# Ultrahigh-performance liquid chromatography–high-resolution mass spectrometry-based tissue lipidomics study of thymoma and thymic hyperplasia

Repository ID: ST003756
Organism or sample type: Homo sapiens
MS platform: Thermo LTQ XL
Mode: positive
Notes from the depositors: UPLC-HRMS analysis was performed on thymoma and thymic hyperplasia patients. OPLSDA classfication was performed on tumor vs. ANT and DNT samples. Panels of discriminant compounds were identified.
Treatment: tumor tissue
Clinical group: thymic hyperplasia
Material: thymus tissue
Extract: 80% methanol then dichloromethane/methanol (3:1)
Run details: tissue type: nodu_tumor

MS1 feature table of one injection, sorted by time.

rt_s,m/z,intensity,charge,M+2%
307,652.548,4.9e3,1,-
308,716.207,4.3e3,-,-
309,584.558,8.4e3,1,-
310,626.212,1.2e4,1,25
310,654.244,5.7e3,1,-
310,526.516,4.0e3,1,-
312,134.986,8.8e3,-,-
312,678.563,6.0e3,-,-
312,704.519,3.2e3,1,-
314,830.566,9.9e3,1,-
314,754.534,7.6e3,1,-
315,822.641,3.5e3,-,-
316,196.791,4.4e3,-,-
317,116.143,3.8e4,-,-
317,848.657,4.7e3,1,-
319,151.061,3.7e3,-,-
322,132.101,7.0e4,-,-
323,100.111,2.2e4,-,-
324,698.497,3.4e4,1,-
324,850.247,1.2e4,1,60
325,878.278,7.3e3,1,58
326,1058.679,5.8e3,1,-
328,369.350,7.0e4,1,-
328,1153.716,1.4e4,1,-
328,1170.743,3.7e3,-,-
328,774.560,3.6e3,1,-
328,540.496,3.2e3,-,-
329,826.592,2.0e4,1,17
330,795.561,5.6e3,1,-
331,324.216,3.5e4,-,-
331,804.609,4.7e3,1,-
331,198.681,3.4e3,-,-
332,115.122,6.4e4,-,-
332,788.519,1.1e4,1,-
332,614.454,9.2e3,1,-
332,800.576,5.8e3,1,-
332,488.392,5.4e3,-,-
332,510.485,4.3e3,1,-
332,265.195,3.3e3,-,-
332,412.929,3.2e3,-,-
333,267.982,2.7e4,-,-
333,338.341,1.7e4,1,-
333,221.060,1.4e4,-,-
333,487.038,1.2e4,-,-
333,378.999,9.9e3,-,-
333,224.956,6.1e3,-,-
333,272.937,5.9e3,-,-
333,518.912,5.8e3,-,-
333,122.080,4.1e3,-,-
333,307.054,4.1e3,-,-
333,860.655,3.3e3,-,-
333,514.954,3.2e3,-,-
333,244.190,3.1e3,-,-
334,384.346,4.9e4,1,-
334,117.138,3.3e4,-,-
334,384.934,2.2e4,-,-
334,265.007,1.8e4,-,-
334,283.018,9.2e3,-,-
334,238.094,9.0e3,-,-
334,406.915,7.5e3,-,-
334,398.986,4.6e3,-,-
334,198.685,4.4e3,-,-
334,210.196,3.9e3,-,-
334,494.967,3.4e3,-,-
334,305.078,3.3e3,-,-
335,677.556,9.7e3,1,-
335,356.939,7.9e3,-,-
335,294.981,7.4e3,-,-
335,426.980,3.6e3,-,-
335,105.042,3.3e3,-,-
335,434.910,3.2e3,-,-
336,196.787,7.2e3,-,-
336,318.942,5.7e3,-,-
336,494.563,5.5e3,-,-
336,766.535,4.7e3,-,-
336,146.164,4.3e3,-,-
337,584.559,3.9e4,1,8
337,802.592,1.8e4,1,13
337,273.493,4.6e3,-,-
337,772.565,4.5e3,-,-
337,178.037,4.4e3,-,-
337,180.101,3.3e3,-,-
337,1194.814,3.2e3,1,-
338,806.537,3.6e3,-,-
338,827.659,3.5e3,1,-
339,832.582,1.3e4,1,-
339,1042.683,5.4e3,1,-
339,738.503,3.7e3,1,-
340,116.143,3.9e4,1,-
340,948.708,3.4e3,-,-
340,790.555,3.1e3,1,-
342,771.561,9.4e3,-,-
342,784.545,5.4e3,1,-
342,896.625,5.2e3,1,-
342,703.571,4.2e3,-,-
342,904.585,4.1e3,1,-
344,386.376,5.3e3,1,-
345,132.101,6.8e4,-,-
345,466.532,5.7e3,1,-
345,502.314,3.9e3,1,-
346,111.091,5.2e4,-,-
346,660.637,1.4e4,-,-
348,721.582,1.2e4,1,-
348,545.458,6.5e3,-,-
349,470.418,5.8e3,-,-
349,196.787,5.8e3,-,-
350,902.572,2.3e4,1,-
350,556.564,6.6e3,1,-
352,628.491,4.5e3,1,-
353,196.781,4.3e3,-,-
354,602.454,5.5e3,1,-
355,540.505,5.2e3,-,-
355,782.610,4.0e3,-,-
356,540.514,1.1e4,-,-
356,540.556,8.7e3,1,-
356,782.535,4.5e3,-,-
356,540.489,3.5e3,1,-
358,764.519,1.5e4,1,12
358,566.548,8.2e3,1,-
358,119.089,3.3e3,-,-
359,832.582,8.4e3,1,31
359,541.518,3.3e3,-,-
359,388.340,3.1e3,-,-
361,115.122,5.5e4,-,-
362,768.550,4.9e3,-,-
362,826.592,3.8e3,1,-
363,111.091,5.4e4,-,-
363,1040.668,5.5e3,1,-
363,686.554,4.1e3,-,-
363,852.556,3.5e3,-,-
364,668.557,5.5e3,1,-
364,652.446,4.8e3,1,-
364,273.493,4.3e3,-,-
366,536.182,1.1e4,1,37
366,191.085,3.5e3,-,-
366,536.104,3.1e3,-,-
367,719.566,1.2e4,-,-
367,196.783,6.6e3,-,-
367,537.181,5.5e3,-,-
367,537.148,5.2e3,-,-
367,538.148,3.6e3,-,-
367,144.982,3.1e3,-,-
369,540.157,2.2e4,1,7
369,564.194,2.1e4,1,21
369,878.571,7.1e3,1,-
369,541.155,3.7e3,1,-
370,661.640,5.6e3,-,-
370,536.128,4.4e3,1,-
370,537.184,4.3e3,1,-
370,720.569,4.2e3,-,-
370,536.204,4.0e3,1,-
370,680.579,3.1e3,-,-
372,240.268,5.8e4,1,-
372,631.493,9.3e3,1,-
372,538.178,3.7e3,-,-
373,283.299,1.6e4,1,-
373,536.188,5.8e3,-,-
374,241.252,1.3e4,-,-
374,760.509,1.1e4,1,-
375,103.122,1.2e4,-,-
375,196.154,6.1e3,-,-
375,730.534,3.4e3,-,-
376,171.149,4.2e4,-,-
376,740.520,2.6e4,1,8
376,266.284,1.2e4,1,-
377,744.552,6.1e4,1,7
377,572.486,4.7e4,1,4
377,159.149,4.0e3,-,-
377,632.606,3.8e3,-,-
377,309.314,3.6e3,-,-
377,518.454,3.4e3,-,-
378,522.595,8.4e3,-,-
378,878.616,3.2e3,1,-
379,544.454,2.5e4,-,-
382,132.101,6.8e4,-,-
382,718.580,1.2e4,1,-
382,760.197,8.5e3,1,54
382,714.503,5.5e3,1,-
382,139.049,5.4e3,-,-
382,205.085,5.0e3,-,-
383,316.963,3.1e3,-,-
384,123.055,3.9e4,-,-
384,1024.673,1.0e4,1,18
384,554.475,4.1e3,-,-
385,576.548,4.0e4,1,7
385,770.565,7.0e3,1,-
385,118.122,4.2e3,-,-
385,388.392,4.0e3,-,-
386,116.143,3.9e4,-,-
386,104.106,2.3e4,-,-
386,858.596,5.2e3,1,-
387,832.582,2.1e4,1,-
387,582.507,6.9e3,1,-
387,523.598,3.6e3,-,-
388,144.138,4.2e3,-,-
390,115.122,6.0e4,-,-
390,792.586,5.1e3,1,-
392,494.563,5.1e3,-,-
392,658.622,4.3e3,-,-
392,173.201,3.2e3,-,-
394,510.486,1.1e4,1,-
395,602.563,6.7e3,-,-
395,555.544,3.8e3,-,-
397,703.617,1.9e4,1,-
397,703.699,4.7e3,-,-
397,682.361,3.7e3,-,-
399,196.783,6.6e3,-,-
399,707.555,5.1e3,-,-
399,813.527,3.1e3,-,-
400,725.553,3.1e4,1,8
400,176.146,3.8e3,-,-
400,685.562,3.6e3,-,-
400,794.716,3.3e3,-,-
400,704.475,3.3e3,-,-
401,773.536,5.8e4,1,8
401,907.513,9.2e3,1,-
401,175.896,8.2e3,-,-
401,704.522,7.1e3,1,48
401,766.539,3.5e3,-,-
402,703.629,1.3e4,1,-
402,715.549,1.0e4,2,-
402,703.666,9.5e3,1,-
402,703.492,9.4e3,1,-
402,703.651,8.8e3,1,-
402,703.503,8.0e3,1,-
402,196.784,7.3e3,-,-
402,703.709,6.8e3,-,-
402,841.521,6.4e3,1,-
402,704.630,6.4e3,-,-
402,703.440,5.2e3,3,-
402,703.450,5.2e3,3,-
402,703.462,4.5e3,3,-
402,704.491,4.2e3,-,-
402,786.523,4.1e3,1,43
403,703.643,1.0e4,1,-
403,776.576,4.0e3,-,-
403,703.846,3.6e3,-,-
403,964.777,3.3e3,1,-
404,703.513,1.1e4,1,-
404,705.614,3.6e3,-,-
405,862.621,1.8e4,1,12
405,682.575,6.2e3,1,-
406,536.502,6.1e4,1,4
407,581.559,1.8e4,1,-
407,700.233,4.6e3,1,-
407,703.495,3.5e3,-,-
408,198.684,3.4e3,-,-
409,132.101,6.8e4,-,-
409,716.564,1.2e4,1,-
409,198.683,3.7e3,-,-
410,782.626,1.2e4,1,-
410,782.506,1.1e4,1,-
410,783.629,5.4e3,-,-
410,782.443,4.0e3,-,-
410,755.049,3.2e3,2,-
411,782.498,1.1e4,1,-
411,768.588,7.9e3,1,-
411,805.550,6.9e3,-,-
411,195.644,6.3e3,-,-
411,782.481,5.6e3,1,-
411,782.424,3.1e3,-,-
412,898.534,9.8e3,-,-
412,732.577,5.8e3,-,-
412,783.474,3.6e3,-,-
413,734.558,5.5e4,1,3
413,790.534,2.0e4,1,13
413,783.535,1.1e4,1,-
413,196.787,7.6e3,-,-
414,102.091,3.1e4,-,-
414,804.547,1.2e4,-,-
414,808.557,5.2e3,-,-
414,732.526,4.5e3,1,-
414,794.705,3.4e3,-,-
414,1032.513,3.1e3,-,-
415,783.646,5.6e3,-,-
416,899.538,4.9e3,-,-
419,742.573,4.1e3,-,-
420,572.486,8.7e3,1,-
420,196.787,6.4e3,-,-
420,924.265,6.3e3,1,53
420,952.297,5.0e3,1,39
421,198.683,3.4e3,-,-
422,113.107,7.0e4,-,-
422,150.112,5.9e3,-,-
422,808.614,5.3e3,-,-
422,808.548,4.8e3,1,-
422,102.128,3.3e3,-,-
423,115.122,5.2e4,-,-
426,962.761,3.7e3,-,-
428,758.435,1.5e4,1,-
428,759.696,6.5e3,-,-
429,758.649,3.3e4,-,-
430,758.496,3.4e4,1,11
430,758.465,2.8e4,1,13
430,758.314,1.0e4,2,-
430,942.521,9.7e3,-,-
430,758.890,8.2e3,-,-
430,758.251,7.4e3,2,-
430,758.212,5.7e3,-,-
430,777.539,5.4e3,-,-
430,758.001,4.2e3,-,-
430,759.263,3.7e3,2,-
431,758.636,5.2e4,1,11
431,758.524,4.1e4,-,-
431,758.487,2.2e4,1,33
431,875.538,1.7e4,-,-
431,759.480,1.4e4,1,-
431,769.555,1.1e4,2,-
431,796.520,9.7e3,1,-
431,758.262,7.8e3,2,-
431,758.944,6.3e3,3,-
431,758.923,5.9e3,-,-
431,758.958,5.8e3,-,-
431,758.220,5.6e3,-,-
431,1172.325,5.4e3,2,-
431,758.990,5.4e3,3,-
431,758.144,4.9e3,-,-
431,759.203,4.9e3,-,-
431,759.187,4.8e3,-,-
431,752.540,4.1e3,-,-
431,198.667,4.0e3,-,-
431,190.146,3.6e3,-,-
431,606.507,3.5e3,-,-
431,1030.495,3.1e3,-,-
432,759.600,5.9e4,1,6
432,780.547,5.3e4,1,-
432,759.535,4.6e4,1,-
432,759.649,1.7e4,-,-
432,196.791,1.4e4,-,-
432,758.325,1.4e4,3,-
432,759.447,1.3e4,1,-
432,189.770,1.2e4,-,-
432,758.355,1.2e4,3,-
432,793.547,1.2e4,2,-
432,914.526,8.3e3,1,-
432,758.305,8.0e3,2,-
432,759.802,6.6e3,-,-
432,564.533,6.2e3,1,-
432,758.244,6.0e3,-,-
432,758.171,6.0e3,-,-
432,757.571,5.8e3,2,-
432,429.339,5.3e3,-,-
432,759.174,5.2e3,-,-
432,758.124,4.9e3,-,-
432,758.230,4.8e3,-,-
432,758.154,4.5e3,-,-
432,966.007,4.4e3,-,-
432,759.149,4.4e3,-,-
432,758.112,4.3e3,-,-
432,758.015,4.1e3,3,-
432,779.549,3.9e3,-,-
432,759.106,3.8e3,-,-
432,1158.325,3.5e3,2,-
433,189.895,9.5e3,-,-
433,758.874,9.3e3,-,-
433,758.823,8.9e3,2,-
433,758.132,6.7e3,1,58
433,758.061,6.3e3,3,-
433,759.013,5.8e3,3,-
433,758.908,5.5e3,-,-
433,758.979,5.5e3,-,-
433,752.893,4.7e3,-,-
433,758.196,4.6e3,-,-
433,764.312,4.2e3,-,-
433,764.673,4.1e3,-,-
433,761.065,3.5e3,-,-
433,760.880,3.2e3,-,-
434,874.534,3.7e4,-,-
434,759.617,2.3e4,-,-
434,189.644,2.2e4,-,-
434,759.656,1.4e4,-,-
434,283.741,1.3e4,-,-
434,758.296,1.2e4,2,-
434,846.539,1.1e4,1,-
434,758.852,1.0e4,2,-
434,758.278,9.9e3,2,-
434,758.868,8.6e3,-,-
434,758.882,7.3e3,3,-
434,762.590,7.0e3,-,-
434,943.523,6.8e3,-,-
434,1008.513,6.7e3,1,-
434,759.855,6.1e3,1,-
434,876.540,6.1e3,-,-
434,759.176,5.6e3,-,-
434,168.461,5.6e3,-,-
434,759.128,5.6e3,1,-
434,758.181,4.7e3,-,-
434,778.040,4.1e3,-,-
434,963.514,3.8e3,-,-
434,761.185,3.7e3,-,-
434,1142.279,3.5e3,-,-
434,813.546,3.5e3,-,-
434,196.871,3.5e3,-,-
434,168.573,3.3e3,-,-
435,758.477,2.9e4,-,-
435,758.671,2.6e4,1,17
435,759.518,2.1e4,1,-
435,759.702,9.4e3,-,-
435,761.003,7.0e3,-,-
435,758.285,6.7e3,2,-
